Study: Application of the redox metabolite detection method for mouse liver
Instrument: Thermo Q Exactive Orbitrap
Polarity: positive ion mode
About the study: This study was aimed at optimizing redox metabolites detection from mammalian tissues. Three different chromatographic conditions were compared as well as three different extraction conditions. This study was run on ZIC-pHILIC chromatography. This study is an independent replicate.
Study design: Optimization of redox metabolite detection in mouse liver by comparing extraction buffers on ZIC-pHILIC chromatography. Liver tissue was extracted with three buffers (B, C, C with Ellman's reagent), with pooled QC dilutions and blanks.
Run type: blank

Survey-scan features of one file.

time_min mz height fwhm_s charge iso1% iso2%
2.00 478.389 3.1e4 11 - - -
2.00 118.065 3.0e4 8 - - -
2.03 362.210 3.5e4 36 - - -
2.03 127.075 3.0e4 45 - - -
2.03 155.047 2.8e4 56 - - -
2.05 181.122 2.9e4 9 - - -
2.05 185.117 2.7e4 20 - - -
2.08 149.013 3.5e4 68 - - -
2.10 159.157 4.2e4 207 - - -
2.10 305.171 3.2e4 177 - - -
2.10 293.195 2.8e4 20 - - -
2.18 273.253 3.7e4 195 - - -
2.18 708.512 3.0e4 83 - - -
2.18 847.755 2.7e4 20 - - -
2.18 783.725 2.7e4 9 - - -
2.20 280.105 3.1e4 63 - - -
2.20 934.873 3.0e4 63 - - -
2.20 317.149 2.9e4 26 - - -
2.20 574.494 2.8e4 71 - - -
2.20 471.105 2.8e4 11 - - -
2.23 806.721 3.6e4 65 - - -
2.25 908.856 2.7e4 6 - - -
2.28 445.119 2.9e4 44 - - -
2.30 199.217 3.9e4 33 - - -
2.33 74.097 6.5e6 8 - - -
2.33 172.181 3.3e4 51 - - -
2.35 280.162 3.3e4 472 - - -
2.35 332.005 2.8e4 125 - - -
2.35 220.177 2.7e4 107 - - -
2.38 291.253 4.4e4 335 - - -
2.38 461.272 3.1e4 32 - - -
2.38 158.190 2.8e4 44 - - -
2.40 535.265 2.8e4 81 - - -
2.40 496.420 2.8e4 45 - - -
2.43 480.234 2.9e4 6 - - -
2.43 300.201 2.7e4 6 - - -
2.45 239.148 1.9e5 9 - - -
2.45 256.175 3.6e4 77 - - -
2.45 226.097 2.8e4 39 - - -
2.48 240.142 4.9e4 17 - - -
